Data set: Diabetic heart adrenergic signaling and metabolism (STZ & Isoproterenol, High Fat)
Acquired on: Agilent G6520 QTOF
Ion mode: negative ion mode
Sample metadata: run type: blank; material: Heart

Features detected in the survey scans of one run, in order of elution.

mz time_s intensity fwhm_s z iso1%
157.069 275 6.6e2 20 - -
332.272 275 6.3e2 33 - -
373.065 276 1.1e3 31 - -
721.467 276 7.2e2 26 - -
224.028 276 6.8e2 20 - -
709.468 276 6.6e2 21 - -
758.470 276 5.7e2 15 - -
658.574 277 1.3e3 59 1 54
444.133 277 8.4e2 43 - -
253.216 277 7.1e2 53 - -
301.214 277 6.2e2 12 - -
904.679 277 5.8e2 12 - -
773.974 277 5.4e2 9 - -
372.068 278 1.3e3 35 - -
94.925 278 8.5e2 71 - -
150.886 278 6.4e2 18 - -
157.074 278 6.2e2 7 - -
613.904 278 5.9e2 7 - -
199.081 278 5.7e2 8 - -
638.210 278 5.6e2 58 - -
804.591 278 5.5e2 26 - -
731.478 279 1.2e3 59 2 64
734.471 279 1.1e3 49 1 55
796.500 279 1.0e3 10 - -
407.161 279 9.2e2 23 - -
821.615 279 8.9e2 28 - -
177.042 279 7.6e2 23 - -
194.909 279 7.4e2 18 - -
214.041 279 6.1e2 25 - -
845.644 280 1.0e3 44 - -
726.566 280 8.4e2 48 - -
268.799 280 5.7e2 9 - -
996.006 280 5.4e2 17 - -
198.954 281 8.8e2 22 - -
265.148 281 8.3e2 9 - -
501.102 281 7.3e2 57 - -
368.249 281 6.9e2 14 - -
295.129 281 6.7e2 12 - -
739.470 281 6.4e2 6 - -
603.962 281 6.1e2 24 - -
796.986 281 6.1e2 55 - -
392.291 281 5.7e2 13 - -
328.143 281 5.4e2 19 - -
740.485 282 6.2e2 35 2 91
755.473 282 6.1e2 20 - -
466.128 283 7.7e2 16 - -
873.679 283 7.0e2 14 - -
288.005 283 6.2e2 8 - -
311.221 284 9.6e2 6 - -
779.578 284 6.1e2 47 1 71
835.646 284 5.9e2 20 - -
289.059 285 1.1e3 5 - -
648.629 285 7.0e2 11 - -
825.584 285 6.2e2 17 - -
696.453 285 5.6e2 43 - -
795.976 286 1.3e3 13 2 82
636.211 286 1.0e3 89 - -
833.628 286 7.2e2 23 - -
721.468 286 6.6e2 17 - -
152.940 286 5.9e2 35 - -
711.941 287 8.7e2 195 - -
770.972 287 7.3e2 33 - -
479.182 287 6.2e2 24 - -
750.546 287 5.9e2 40 - -
637.208 288 1.2e3 40 1 49
743.542 288 9.8e2 63 - -
759.983 288 6.7e2 9 - -
871.684 288 6.4e2 35 - -
728.561 289 1.0e3 36 - -
844.614 289 7.5e2 6 - -
165.039 289 7.1e2 9 - -
208.937 289 6.5e2 18 - -
820.581 290 8.1e2 34 - -
233.044 291 1.0e3 78 - -
234.041 293 6.1e2 8 - -
723.481 294 9.6e2 178 - -
373.061 294 5.6e2 7 - -
130.088 294 5.4e2 10 - -
325.027 295 6.2e2 7 - -
372.065 295 6.1e2 8 - -
146.028 296 9.2e2 24 - -
727.537 296 9.2e2 36 - -
232.922 297 7.1e2 23 - -
392.289 297 5.8e2 7 - -
188.940 298 9.0e2 16 - -
177.041 298 5.8e2 13 - -
130.995 298 5.6e2 9 - -
330.979 300 6.5e2 29 - -
731.980 300 6.5e2 22 - -
275.106 300 5.7e2 14 - -
289.061 301 1.1e3 6 - -
423.228 301 5.8e2 8 - -
380.976 304 5.8e2 30 - -
599.229 305 7.7e2 8 - -
198.955 305 6.8e2 25 - -
265.151 305 6.2e2 10 - -
233.002 307 1.1e3 71 - -
185.155 307 7.2e2 17 - -
294.178 307 5.7e2 9 - -
873.681 308 6.3e2 10 - -
430.981 308 5.9e2 11 - -
422.230 309 8.9e2 92 - -
134.971 309 5.4e2 26 - -
208.935 310 5.3e2 10 - -
180.990 311 5.8e2 10 - -
284.265 312 8.3e2 13 - -
874.680 312 6.5e2 40 - -
465.122 313 6.8e2 5 - -
289.059 314 1.0e3 30 - -
275.106 314 7.4e2 32 - -
732.484 314 5.6e2 10 - -
249.032 314 5.6e2 13 - -
241.198 315 6.6e2 13 - -
727.547 315 6.0e2 22 - -
176.983 316 7.7e2 42 - -
828.991 316 7.5e2 36 - -
130.088 316 5.4e2 40 - -
280.237 317 9.1e2 29 - -
726.567 317 6.4e2 15 - -
734.479 317 6.3e2 25 - -
316.880 317 5.8e2 48 - -
380.968 317 5.4e2 7 - -
744.548 318 5.7e2 26 - -
108.902 318 5.6e2 96 - -
227.196 319 8.3e2 7 - -
177.042 319 7.6e2 16 - -
759.471 319 6.9e2 21 - -
271.226 320 6.8e2 37 - -
833.633 320 5.4e2 32 - -
748.487 321 8.1e2 21 - -
759.481 321 5.5e2 15 2 78
282.250 323 1.0e3 20 - -
130.993 323 7.4e2 55 - -
683.595 324 1.2e3 24 - -
871.685 324 8.2e2 49 - -
330.981 324 5.7e2 4 - -
728.561 326 1.1e3 42 - -
406.162 327 9.5e2 18 - -
327.228 327 6.5e2 9 - -
284.265 328 7.7e2 8 - -
702.537 328 5.4e2 35 - -
194.905 329 7.6e2 11 - -
859.684 329 5.5e2 22 - -
330.976 330 5.5e2 11 - -
134.971 331 5.5e2 12 - -
828.994 332 6.3e2 10 - -
657.577 333 8.4e2 35 - -
820.596 333 5.8e2 31 - -
180.991 333 5.6e2 8 - -
728.552 334 1.0e3 15 - -
691.977 334 7.2e2 54 - -
796.481 334 6.1e2 6 - -
480.967 334 5.3e2 23 - -
406.158 335 8.8e2 18 - -
265.148 335 6.5e2 39 - -
284.267 336 7.9e2 33 - -
873.691 337 8.6e2 21 1 61
327.232 337 6.2e2 19 - -
833.637 337 6.1e2 14 - -
613.899 337 5.7e2 68 - -
180.928 338 8.5e2 6 - -
197.807 339 6.4e2 62 - -
444.136 340 6.9e2 53 - -
289.057 341 9.3e2 8 - -
849.632 341 9.0e2 19 - -
111.001 342 6.1e2 39 - -
233.043 343 8.2e2 21 - -
796.495 343 5.4e2 23 - -
249.034 343 5.3e2 6 - -
271.102 344 1.0e3 55 - -
727.542 344 7.9e2 55 - -
734.469 345 6.7e2 26 - -
223.026 345 6.0e2 10 - -
227.197 346 7.2e2 6 - -
280.985 346 6.6e2 5 - -
794.948 346 5.5e2 48 - -
726.558 347 1.0e3 29 - -
824.583 347 8.2e2 55 - -
745.933 347 5.8e2 28 - -
232.919 348 6.1e2 18 - -
180.928 348 6.0e2 16 - -
672.589 348 5.7e2 52 - -
194.908 349 9.7e2 17 - -
232.923 349 7.6e2 52 - -
773.493 349 7.3e2 22 - -
710.947 349 5.6e2 27 - -
750.544 349 5.6e2 28 - -
275.105 349 5.5e2 4 - -
152.937 350 7.1e2 16 - -
176.985 350 6.7e2 20 - -
227.201 351 9.4e2 34 - -
743.542 352 9.5e2 100 - -
325.033 353 5.9e2 9 - -
732.480 353 5.3e2 38 - -
685.599 354 9.4e2 52 - -
280.238 354 8.3e2 13 - -
241.216 354 5.5e2 31 - -
194.915 355 7.3e2 11 - -
748.985 355 5.3e2 28 - -
247.046 356 9.4e2 9 - -
731.975 356 6.1e2 41 - -
849.624 357 9.5e2 15 1 44
733.478 357 5.3e2 9 - -
367.239 358 6.3e2 28 - -
734.479 359 7.7e2 29 - -
313.081 359 6.4e2 8 - -
728.557 360 1.1e3 39 - -
671.595 360 5.5e2 25 - -
845.648 360 5.4e2 33 - -
280.982 361 5.5e2 13 - -
831.651 361 5.4e2 34 - -
635.208 362 1.2e3 24 - -
746.481 362 1.2e3 10 - -
282.252 362 1.1e3 103 - -
194.906 362 7.5e2 10 - -
297.048 362 7.0e2 13 - -
275.106 362 6.5e2 27 - -
465.149 362 6.3e2 5 - -
739.475 363 5.8e2 13 - -
157.236 363 5.3e2 23 - -
873.694 364 8.0e2 36 - -
759.978 365 6.2e2 20 - -
208.071 366 9.5e2 42 - -
603.960 366 7.3e2 106 - -
748.484 367 1.1e3 37 - -
198.893 367 8.3e2 52 - -
824.580 367 6.6e2 27 - -
731.478 367 5.8e2 48 - -
849.632 369 9.7e2 41 - -
280.240 369 8.7e2 9 - -
759.479 369 7.5e2 41 - -
871.693 369 6.5e2 10 - -
442.133 370 1.0e3 5 - -
734.468 370 7.2e2 20 - -
130.992 370 6.8e2 48 - -
691.974 370 6.2e2 31 - -
848.613 371 1.3e3 57 - -
232.921 371 7.3e2 12 - -
744.547 371 6.4e2 107 - -
176.984 371 6.4e2 11 - -
289.060 372 9.9e2 27 - -
637.207 372 8.0e2 87 - -
332.270 372 5.8e2 26 - -
280.985 372 5.8e2 15 - -
773.487 373 8.4e2 57 - -
221.081 373 5.5e2 19 - -
256.855 374 6.6e2 26 - -
330.977 374 6.3e2 10 - -
685.597 375 8.2e2 46 - -
465.124 375 7.0e2 10 - -
1010.008 376 8.2e2 215 - -
246.897 376 6.4e2 44 - -
240.061 377 9.5e2 26 - -
233.042 377 6.5e2 18 - -
759.480 378 9.3e2 23 - -
284.270 379 8.6e2 20 - -
872.183 379 6.9e2 41 - -
146.028 381 8.8e2 103 - -
176.982 381 6.7e2 9 - -
177.040 381 5.9e2 34 - -
180.927 381 5.7e2 19 - -
247.047 382 9.5e2 7 - -
224.030 383 8.4e2 31 - -
197.808 385 7.7e2 21 - -
731.477 386 8.1e2 16 - -
213.151 386 7.2e2 21 - -
225.023 386 5.6e2 15 - -
686.587 386 5.3e2 30 - -
265.146 386 5.3e2 8 - -
297.046 386 7.9e2 38 - -
280.987 386 5.9e2 6 - -
779.579 386 5.5e2 37 - -
392.291 387 6.7e2 37 - -
748.984 388 6.1e2 19 - -
208.936 388 5.3e2 17 - -
233.040 389 7.6e2 10 - -
731.470 389 6.9e2 11 - -
204.913 389 6.0e2 136 - -
444.133 389 5.4e2 19 - -
728.560 390 1.0e3 81 1 62
796.481 390 8.0e2 51 - -
734.973 390 7.4e2 64 - -
280.984 390 7.2e2 6 - -
873.690 390 7.1e2 48 - -
208.073 390 6.3e2 10 - -
289.059 391 1.1e3 50 - -
726.555 391 7.9e2 33 - -
732.488 392 5.8e2 20 - -
91.023 392 5.4e2 52 - -
731.976 393 7.6e2 65 - -
702.533 393 6.9e2 90 - -
284.264 393 5.8e2 7 - -
314.079 394 6.2e2 18 - -
367.243 395 6.4e2 49 - -
198.956 395 6.3e2 37 - -
241.218 396 6.8e2 48 - -
327.232 396 5.6e2 8 - -
406.159 397 1.2e3 62 - -
240.063 397 8.6e2 19 - -
136.935 398 6.9e2 19 - -
380.975 398 5.8e2 33 - -
284.271 399 7.0e2 8 - -
241.060 399 5.7e2 8 - -
331.267 400 1.2e3 42 1 30
280.236 400 1.1e3 107 - -
480.973 400 5.8e2 19 - -
253.218 401 6.3e2 31 - -
280.988 401 6.0e2 9 - -
253.214 402 6.5e2 12 - -
325.035 402 6.1e2 25 - -
422.234 403 9.1e2 30 - -
700.528 403 6.6e2 19 - -
224.027 403 6.1e2 9 - -
823.585 403 5.7e2 40 - -
194.904 404 7.4e2 11 - -
430.970 404 6.4e2 19 - -
691.980 405 6.5e2 17 - -
285.099 407 1.2e3 49 - -
271.102 407 1.2e3 69 - -
116.928 407 5.8e2 13 - -
759.978 408 6.7e2 14 - -
686.600 408 6.0e2 11 - -
330.979 408 5.8e2 29 - -
211.080 410 1.3e3 99 - -
734.472 410 9.8e2 71 - -
465.128 410 8.2e2 8 - -
232.922 410 7.2e2 20 - -
850.640 410 5.4e2 19 - -
259.119 411 8.9e2 10 - -
784.489 411 5.8e2 26 - -
710.951 411 5.7e2 25 - -
422.230 412 1.1e3 76 - -
198.894 412 8.2e2 45 - -
822.588 412 7.9e2 33 - -
636.212 412 7.6e2 103 - -
146.027 412 6.6e2 8 - -
233.003 413 1.1e3 91 - -
1015.986 413 5.5e2 14 - -
795.483 414 8.7e2 67 - -
247.051 414 7.9e2 7 - -
256.854 414 5.6e2 33 - -
849.634 415 7.3e2 37 - -
746.977 417 1.1e3 22 - -
143.107 417 8.5e2 6 - -
444.133 417 5.7e2 24 - -
316.882 418 5.9e2 25 - -
1159.992 419 1.0e3 312 - -
177.042 419 6.5e2 40 - -
991.952 420 8.7e2 54 - -
284.269 420 8.4e2 10 - -
465.131 420 8.2e2 5 - -
325.029 420 6.8e2 14 - -
991.952 421 9.1e2 47 - -
659.587 422 5.8e2 8 - -
165.041 422 5.6e2 16 - -
670.592 423 8.4e2 48 - -
759.984 423 5.6e2 10 - -
406.159 424 1.0e3 109 - -
198.893 424 8.8e2 25 - -
731.478 424 6.8e2 39 - -
868.190 424 5.8e2 14 - -
779.575 425 5.5e2 41 - -
732.481 426 6.9e2 45 - -
282.241 427 8.3e2 8 - -
796.494 427 6.1e2 11 - -
685.599 428 8.2e2 44 - -
136.934 430 8.5e2 37 - -
702.525 430 5.7e2 17 - -
833.631 430 5.7e2 69 - -
117.074 430 5.6e2 50 - -
239.063 430 5.5e2 7 - -
171.139 431 5.8e2 20 - -
247.048 432 9.2e2 9 - -
847.637 432 7.9e2 36 - -
773.486 432 7.1e2 24 - -
709.467 432 5.4e2 9 - -
197.807 433 7.5e2 16 - -
380.974 433 6.3e2 22 - -
848.611 434 8.4e2 44 - -
265.148 434 8.2e2 35 - -
700.529 434 5.6e2 27 - -
208.072 435 1.1e3 50 - -
194.906 435 7.8e2 31 - -
180.927 435 6.5e2 18 - -
828.993 436 7.5e2 43 - -
796.476 436 5.7e2 8 - -
249.030 436 5.6e2 22 - -
442.136 438 1.3e3 134 - -
230.985 438 7.9e2 35 - -
444.131 438 6.5e2 10 - -
465.134 439 8.8e2 26 - -
130.087 439 7.2e2 51 - -
198.890 439 6.6e2 15 - -
877.946 439 5.4e2 53 - -
152.940 440 7.6e2 28 - -
232.922 441 8.0e2 25 - -
284.267 441 7.9e2 35 - -
367.240 441 7.0e2 29 - -
246.898 441 6.8e2 48 - -
734.980 441 5.8e2 9 - -
